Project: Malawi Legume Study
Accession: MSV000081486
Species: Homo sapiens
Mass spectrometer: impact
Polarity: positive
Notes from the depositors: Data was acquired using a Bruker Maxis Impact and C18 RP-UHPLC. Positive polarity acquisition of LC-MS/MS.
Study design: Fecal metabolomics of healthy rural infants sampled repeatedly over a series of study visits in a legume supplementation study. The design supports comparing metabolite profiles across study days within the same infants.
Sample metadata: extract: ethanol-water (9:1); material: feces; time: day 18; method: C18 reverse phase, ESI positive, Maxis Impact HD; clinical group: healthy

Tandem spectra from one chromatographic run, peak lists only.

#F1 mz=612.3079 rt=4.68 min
    (124.076;3)
    (146.058;8)
    (180.102;32)
    (181.108;4)
    (188.071;4)
    (190.085;6)
    (202.084;58)
    (203.088;3)
    (240.054;3)
    (281.165;4)
    (303.172;44)
    (304.177;8)
    (313.153;100)
    (314.156;15)
    (325.153;50)
    (326.154;4)
    (343.161;4)
    (344.172;4)
    (347.129;13)
    (365.139;12)
    (366.141;4)
    (367.164;3)
    (401.137;3)
    (468.251;8)
    (469.252;3)
    (490.234;14)
    (508.212;4)
    (593.335;8)

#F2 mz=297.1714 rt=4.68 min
    (110.060;10)
    (124.077;13)
    (125.065;3)
    (125.083;10)
    (126.090;46)
    (127.096;4)
    (130.066;4)
    (131.074;32)
    (136.076;6)
    (148.078;9)
    (154.076;55)
    (155.076;5)
    (164.071;13)
    (165.074;5)
    (166.087;100)
    (167.091;8)
    (172.086;8)
    (180.102;56)
    (181.102;13)
    (210.116;3)
    (211.125;7)
    (235.128;38)
    (253.134;3)
    (263.155;5)
    (271.145;6)
    (283.141;4)
    (285.166;3)
    (291.171;10)

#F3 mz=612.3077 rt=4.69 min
    (124.077;4)
    (146.058;8)
    (147.065;4)
    (180.102;32)
    (181.107;3)
    (190.084;6)
    (202.084;57)
    (203.089;3)
    (281.164;5)
    (303.170;27)
    (304.173;8)
    (313.153;100)
    (314.156;13)
    (325.153;51)
    (326.156;5)
    (329.117;3)
    (343.163;3)
    (344.173;3)
    (347.129;8)
    (359.131;3)
    (365.138;10)
    (366.155;3)
    (367.159;4)
    (468.247;5)
    (490.232;11)
    (508.209;3)
    (593.335;6)
    (594.329;2)

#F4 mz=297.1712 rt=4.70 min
    (110.058;5)
    (121.084;3)
    (124.075;11)
    (125.082;17)
    (126.090;42)
    (127.094;4)
    (131.073;42)
    (132.081;5)
    (134.094;3)
    (136.076;4)
    (138.092;4)
    (140.076;6)
    (154.077;45)
    (163.076;3)
    (164.072;5)
    (166.087;100)
    (167.090;11)
    (172.088;4)
    (179.094;3)
    (180.102;53)
    (181.105;6)
    (233.102;3)
    (235.131;32)
    (253.131;5)
    (255.146;4)
    (263.146;3)
    (271.145;7)
    (291.173;5)

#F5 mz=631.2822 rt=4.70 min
    (180.101;19)
    (222.045;10)
    (236.057;7)
    (240.056;12)
    (254.069;5)
    (258.068;5)
    (303.176;12)
    (304.180;4)
    (329.118;12)
    (341.096;4)
    (347.127;39)
    (348.134;5)
    (359.124;5)
    (365.142;41)
    (366.143;9)
    (377.137;14)
    (383.133;5)
    (399.131;4)
    (400.126;10)
    (452.186;7)
    (453.190;4)
    (506.200;10)
    (508.210;11)
    (509.224;5)
    (524.217;6)
    (558.676;3)
    (629.257;3)
    (631.282;100)

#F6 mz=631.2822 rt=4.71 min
    (222.041;3)
    (224.058;3)
    (236.060;2)
    (240.059;7)
    (286.100;3)
    (303.171;14)
    (304.185;3)
    (329.117;6)
    (347.130;20)
    (348.141;4)
    (355.131;3)
    (359.122;4)
    (365.139;24)
    (366.135;4)
    (367.140;3)
    (377.139;4)
    (383.132;4)
    (399.114;2)
    (400.129;6)
    (401.141;5)
    (411.208;3)
    (452.191;3)
    (453.181;4)
    (506.201;6)
    (508.209;11)
    (509.164;3)
    (510.224;3)
    (631.279;100)

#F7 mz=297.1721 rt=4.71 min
    (120.084;9)
    (123.057;8)
    (124.073;14)
    (125.081;33)
    (126.092;66)
    (131.075;26)
    (134.094;14)
    (138.089;15)
    (144.099;7)
    (154.078;36)
    (162.097;9)
    (163.080;12)
    (164.072;22)
    (166.085;87)
    (167.091;19)
    (172.089;11)
    (180.103;100)
    (183.089;8)
    (209.166;6)
    (225.151;7)
    (231.156;6)
    (235.131;43)
    (255.115;6)
    (255.145;8)
    (271.145;19)
    (280.227;7)
    (285.162;10)
    (291.168;9)

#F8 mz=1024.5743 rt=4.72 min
    (202.083;13)
    (209.155;12)
    (329.123;11)
    (347.128;16)
    (348.139;15)
    (351.119;12)
    (365.142;19)
    (429.345;15)
    (465.222;9)
    (509.214;13)
    (524.373;9)
    (527.263;14)
    (563.137;11)
    (565.081;10)
    (587.714;10)
    (603.192;10)
    (613.245;12)
    (615.322;13)
    (616.313;10)
    (631.080;10)
    (631.182;12)
    (631.282;100)
    (632.286;59)
    (632.323;21)
    (633.292;28)
    (635.256;12)
    (669.262;12)
    (719.819;10)

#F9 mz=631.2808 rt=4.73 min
    (117.997;9)
    (176.032;8)
    (180.114;9)
    (204.028;8)
    (223.056;9)
    (240.053;18)
    (254.066;8)
    (271.114;9)
    (292.781;9)
    (301.119;8)
    (329.125;25)
    (347.127;61)
    (348.128;16)
    (349.124;10)
    (365.143;68)
    (366.133;25)
    (382.127;11)
    (383.125;19)
    (400.140;18)
    (401.134;22)
    (452.198;11)
    (479.250;8)
    (494.039;9)
    (506.204;9)
    (508.209;13)
    (558.040;11)
    (576.726;9)
    (631.282;100)

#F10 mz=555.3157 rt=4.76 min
    (85.029;13)
    (117.070;8)
    (130.087;18)
    (131.083;6)
    (133.101;10)
    (149.136;8)
    (157.052;9)
    (176.938;6)
    (180.099;7)
    (229.192;7)
    (233.151;7)
    (242.137;7)
    (333.206;12)
    (338.158;9)
    (349.166;7)
    (355.178;8)
    (399.233;6)
    (404.241;7)
    (434.207;8)
    (434.483;9)
    (463.270;8)
    (481.067;10)
    (515.251;11)
    (524.558;7)
    (533.092;9)
    (538.948;7)
    (553.289;20)
    (555.317;100)

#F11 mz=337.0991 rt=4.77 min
    (93.069;9)
    (95.087;7)
    (110.108;7)
    (120.871;9)
    (124.079;7)
    (138.090;7)
    (141.178;7)
    (160.041;8)
    (180.103;100)
    (198.191;7)
    (204.034;19)
    (214.074;7)
    (222.042;9)
    (224.148;7)
    (240.055;20)
    (258.061;8)
    (271.894;8)
    (273.254;7)
    (275.068;8)
    (279.977;7)
    (303.172;50)
    (311.274;10)
    (316.104;11)
    (316.135;22)
    (317.160;11)
    (324.114;12)
    (326.889;8)
    (331.222;20)

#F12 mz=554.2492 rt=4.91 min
    (81.064;49)
    (85.030;92)
    (112.025;51)
    (122.027;94)
    (144.102;91)
    (165.081;58)
    (185.070;72)
    (199.766;75)
    (232.981;100)
    (242.152;53)
    (252.897;62)
    (271.093;74)
    (289.142;75)
    (309.129;51)
    (349.930;60)
    (413.225;68)
    (490.292;77)
    (490.345;60)
    (500.086;62)
    (506.279;53)
    (508.723;74)
    (512.284;62)
    (513.228;89)
    (523.294;51)
    (529.214;87)
    (529.276;58)
    (539.286;53)
    (541.031;53)
